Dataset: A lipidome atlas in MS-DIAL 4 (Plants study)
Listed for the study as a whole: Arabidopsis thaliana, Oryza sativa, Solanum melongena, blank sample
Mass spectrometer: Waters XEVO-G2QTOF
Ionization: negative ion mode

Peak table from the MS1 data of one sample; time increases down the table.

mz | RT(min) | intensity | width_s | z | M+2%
144.923 | 9.13 | 3.4e2 | 4 | - | -
322.719 | 9.13 | 2.6e2 | 4 | - | -
231.931 | 9.14 | 5.4e2 | 3 | - | -
756.445 | 9.14 | 3.0e2 | 5 | - | -
110.041 | 9.14 | 2.7e2 | 2 | - | -
190.891 | 9.14 | 2.7e2 | 2 | - | -
672.474 | 9.15 | 7.2e2 | 2 | - | -
124.054 | 9.15 | 3.7e2 | 2 | - | -
219.846 | 9.15 | 3.2e2 | 4 | - | -
127.048 | 9.15 | 2.8e2 | 3 | - | -
320.719 | 9.16 | 2.8e2 | 2 | - | -
245.945 | 9.16 | 3.4e2 | 1 | - | -
137.034 | 9.16 | 3.2e2 | 2 | - | -
150.065 | 9.16 | 2.5e2 | 3 | - | -
694.458 | 9.17 | 5.0e2 | 2 | - | -
110.038 | 9.17 | 4.2e2 | 1 | - | -
136.052 | 9.17 | 3.9e2 | 3 | - | -
937.528 | 9.17 | 2.9e2 | 4 | - | -
144.919 | 9.17 | 2.7e2 | 3 | - | -
162.892 | 9.17 | 3.0e2 | 4 | - | -
137.006 | 9.17 | 2.7e2 | 3 | - | -
146.965 | 9.17 | 2.7e2 | 3 | - | -
142.884 | 9.18 | 3.6e2 | 6 | - | -
195.809 | 9.19 | 3.6e2 | 2 | - | -
121.042 | 9.19 | 3.2e2 | 2 | - | -
123.055 | 9.19 | 3.5e2 | 2 | - | -
249.978 | 9.19 | 2.8e2 | 3 | - | -
113.036 | 9.19 | 2.5e2 | 1 | - | -
120.056 | 9.19 | 3.1e2 | 4 | - | -
672.460 | 9.20 | 4.0e2 | 5 | - | -
670.450 | 9.20 | 4.0e2 | 3 | - | -
112.986 | 9.20 | 2.6e2 | 2 | - | -
182.836 | 9.20 | 2.5e2 | 4 | - | -
148.050 | 9.21 | 4.1e2 | 2 | - | -
669.455 | 9.22 | 7.2e2 | 6 | - | -
691.431 | 9.22 | 3.6e2 | 2 | - | -
127.048 | 9.22 | 5.8e2 | 2 | - | -
122.036 | 9.23 | 2.5e2 | 2 | - | -
231.933 | 9.23 | 4.1e2 | 13 | - | -
110.035 | 9.23 | 2.8e2 | 3 | - | -
501.139 | 9.24 | 4.4e2 | 2 | - | -
142.882 | 9.24 | 3.1e2 | 2 | - | -
691.421 | 9.24 | 3.1e2 | 2 | - | -
190.885 | 9.24 | 4.3e2 | 2 | - | -
162.893 | 9.24 | 2.7e2 | 4 | - | -
146.964 | 9.25 | 4.2e2 | 2 | - | -
146.881 | 9.26 | 4.4e2 | 2 | - | -
197.809 | 9.26 | 3.5e2 | 11 | - | -
201.954 | 9.26 | 3.1e2 | 2 | - | -
219.843 | 9.27 | 2.7e2 | 3 | - | -
255.824 | 9.27 | 5.1e2 | 2 | - | -
148.051 | 9.27 | 4.9e2 | 2 | - | -
322.715 | 9.27 | 3.0e2 | 7 | - | -
673.487 | 9.28 | 3.5e2 | 1 | - | -
110.036 | 9.29 | 3.1e2 | 6 | - | -
106.040 | 9.29 | 4.5e2 | 1 | - | -
101.934 | 9.29 | 4.1e2 | 2 | - | -
187.942 | 9.30 | 4.5e2 | 4 | - | -
938.524 | 9.30 | 4.0e2 | 2 | - | -
156.979 | 9.30 | 3.1e2 | 3 | - | -
952.507 | 9.30 | 2.4e2 | 2 | - | -
226.899 | 9.31 | 2.4e2 | 3 | - | -
134.037 | 9.31 | 3.3e2 | 4 | - | -
148.053 | 9.32 | 3.4e2 | 3 | - | -
130.989 | 9.32 | 2.5e2 | 3 | - | -
694.458 | 9.32 | 2.5e2 | 3 | - | -
134.033 | 9.33 | 4.5e2 | 2 | - | -
238.869 | 9.33 | 2.7e2 | 2 | - | -
137.010 | 9.33 | 2.7e2 | 5 | - | -
245.951 | 9.34 | 3.1e2 | 3 | - | -
112.987 | 9.34 | 3.0e2 | 3 | - | -
146.966 | 9.34 | 2.8e2 | 5 | - | -
694.445 | 9.34 | 2.9e2 | 3 | - | -
243.955 | 9.34 | 2.9e2 | 3 | - | -
377.272 | 9.34 | 2.5e2 | 4 | - | -
158.892 | 9.34 | 2.5e2 | 2 | - | -
101.929 | 9.34 | 2.8e2 | 2 | - | -
133.038 | 9.35 | 3.3e2 | 2 | - | -
106.041 | 9.36 | 4.1e2 | 9 | - | -
102.932 | 9.36 | 2.9e2 | 1 | - | -
197.807 | 9.36 | 4.0e2 | 3 | - | -
134.036 | 9.36 | 3.3e2 | 4 | - | -
145.052 | 9.37 | 2.6e2 | 3 | - | -
231.929 | 9.37 | 4.0e2 | 2 | - | -
120.059 | 9.38 | 3.2e2 | 4 | - | -
136.050 | 9.39 | 3.5e2 | 10 | - | -
672.469 | 9.39 | 5.5e2 | 9 | - | -
122.038 | 9.40 | 3.0e2 | 2 | - | -
139.012 | 9.40 | 2.4e2 | 1 | - | -
697.480 | 9.40 | 4.9e2 | 19 | - | -
696.476 | 9.41 | 4.3e2 | 2 | - | -
150.066 | 9.41 | 3.4e2 | 4 | - | -
937.546 | 9.41 | 3.0e2 | 2 | - | -
101.933 | 9.42 | 4.7e2 | 2 | - | -
146.966 | 9.42 | 3.5e2 | 4 | - | -
106.042 | 9.42 | 3.1e2 | 3 | - | -
137.007 | 9.42 | 2.5e2 | 2 | - | -
669.446 | 9.43 | 7.3e2 | 6 | - | -
144.923 | 9.43 | 3.2e2 | 4 | - | -
119.944 | 9.43 | 3.0e2 | 4 | - | -
